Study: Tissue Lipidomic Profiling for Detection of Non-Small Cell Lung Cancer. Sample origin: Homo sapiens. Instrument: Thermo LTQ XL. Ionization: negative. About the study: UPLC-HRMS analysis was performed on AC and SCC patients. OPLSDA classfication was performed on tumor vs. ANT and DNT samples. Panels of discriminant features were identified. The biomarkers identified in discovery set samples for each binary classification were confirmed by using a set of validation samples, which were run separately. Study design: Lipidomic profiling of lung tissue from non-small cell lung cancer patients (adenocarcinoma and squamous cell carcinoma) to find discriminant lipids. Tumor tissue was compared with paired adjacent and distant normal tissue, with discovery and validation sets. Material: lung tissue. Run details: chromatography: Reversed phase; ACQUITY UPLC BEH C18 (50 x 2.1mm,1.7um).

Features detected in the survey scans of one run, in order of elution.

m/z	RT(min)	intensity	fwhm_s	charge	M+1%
271.104	5.99	1.0e5	14	-	-
266.088	5.99	9.1e4	8	-	-
217.048	6.03	9.7e5	12	-	-
219.045	6.03	3.1e5	10	-	-
671.467	6.03	2.5e5	10	1	47
377.086	6.03	2.4e5	8	-	-
370.141	6.03	2.3e5	12	-	-
183.075	6.03	1.5e5	46	-	-
146.035	6.03	1.5e5	43	-	-
162.982	6.03	1.3e5	88	-	-
225.013	6.03	1.2e5	26	-	-
673.482	6.03	9.2e4	14	-	-
179.055	6.03	8.5e4	35	-	-
279.089	6.06	3.1e5	43	-	-
749.513	6.06	2.7e5	8	-	-
817.503	6.06	2.3e5	8	-	-
814.539	6.06	2.1e5	10	-	-
860.581	6.06	2.0e5	12	1	56
674.499	6.06	1.8e5	14	-	-
278.093	6.06	9.0e4	27	-	-
217.015	6.06	9.0e4	58	-	-
772.514	6.09	8.4e5	8	-	-
802.663	6.09	3.1e5	10	-	-
624.483	6.09	2.2e5	10	-	-
832.575	6.09	1.2e5	8	-	-
984.641	6.09	8.9e4	10	1	82
932.520	6.09	8.4e4	12	-	-
249.079	6.09	8.3e4	29	-	-
792.532	6.13	7.4e5	12	1	47
860.546	6.13	5.3e5	10	-	-
200.642	6.13	4.5e5	12	-	-
819.550	6.13	3.7e5	17	1	50
846.589	6.13	3.1e5	12	1	53
556.495	6.13	2.0e5	10	-	-
200.893	6.13	1.9e5	12	-	-
801.941	6.13	1.7e5	12	2	116
141.019	6.13	1.2e5	36	-	-
1144.677	6.13	1.1e5	14	-	-
279.233	6.13	1.0e5	13	-	-
205.035	6.13	9.9e4	27	-	-
782.541	6.13	8.9e4	19	-	-
159.065	6.13	8.0e4	17	-	-
175.061	6.13	7.8e4	15	-	-
802.625	6.16	5.6e5	12	1	31
133.013	6.16	3.7e5	15	-	-
154.998	6.16	2.0e5	19	-	-
1179.738	6.16	1.9e5	10	1	55
908.567	6.16	1.6e5	8	-	-
149.993	6.16	1.5e5	37	-	-
147.029	6.16	1.4e5	15	-	-
134.035	6.16	1.2e5	43	-	-
724.522	6.16	1.2e5	8	-	-
209.066	6.16	8.3e4	21	-	-
159.030	6.16	7.8e4	19	-	-
708.498	6.20	7.3e5	8	1	36
825.565	6.20	2.1e5	12	-	-
761.583	6.20	2.0e5	10	-	-
118.991	6.20	8.8e4	41	-	-
812.553	6.23	8.3e5	13	1	43
759.520	6.23	5.6e5	10	-	-
896.565	6.23	5.0e5	10	1	54
818.546	6.23	3.4e5	8	-	-
768.556	6.23	3.3e5	10	1	56
207.146	6.23	1.4e5	8	-	-
197.066	6.23	1.1e5	39	-	-
797.535	6.27	1.0e6	8	-	-
371.137	6.27	3.2e5	8	-	-
279.994	6.27	2.0e5	201	-	-
946.604	6.27	1.8e5	15	-	-
845.566	6.27	1.7e5	10	-	-
455.103	6.27	1.3e5	19	-	-
177.040	6.27	7.9e4	33	-	-
725.513	6.30	6.8e5	8	1	32
689.560	6.30	4.4e5	8	1	59
411.385	6.30	2.2e5	8	-	-
817.569	6.30	2.0e5	8	-	-
781.540	6.30	1.3e5	25	-	-
806.497	6.30	1.3e5	8	-	-
625.362	6.30	1.2e5	13	-	-
862.598	6.34	7.6e5	13	1	54
885.436	6.37	3.4e5	13	-	-
600.522	6.37	1.8e5	15	-	-
884.836	6.37	1.7e5	13	-	-
885.411	6.37	1.7e5	11	-	-
636.483	6.41	5.1e5	13	1	58
221.390	6.41	4.8e5	13	-	-
953.540	6.41	4.4e5	13	1	57
585.486	6.41	3.4e5	11	1	41
734.535	6.41	3.2e5	8	-	-
522.490	6.41	2.7e5	8	-	-
221.640	6.41	2.2e5	15	-	-
790.538	6.44	8.2e5	17	1	51
856.600	6.44	4.9e5	11	-	-
558.466	6.44	3.5e5	13	-	-
295.013	6.44	1.0e5	45	-	-
648.915	6.44	9.4e4	43	-	-
696.497	6.48	2.2e5	21	-	-
903.582	6.51	7.8e5	10	1	46
146.024	6.51	6.8e5	64	-	-
231.931	6.51	6.4e5	57	-	-
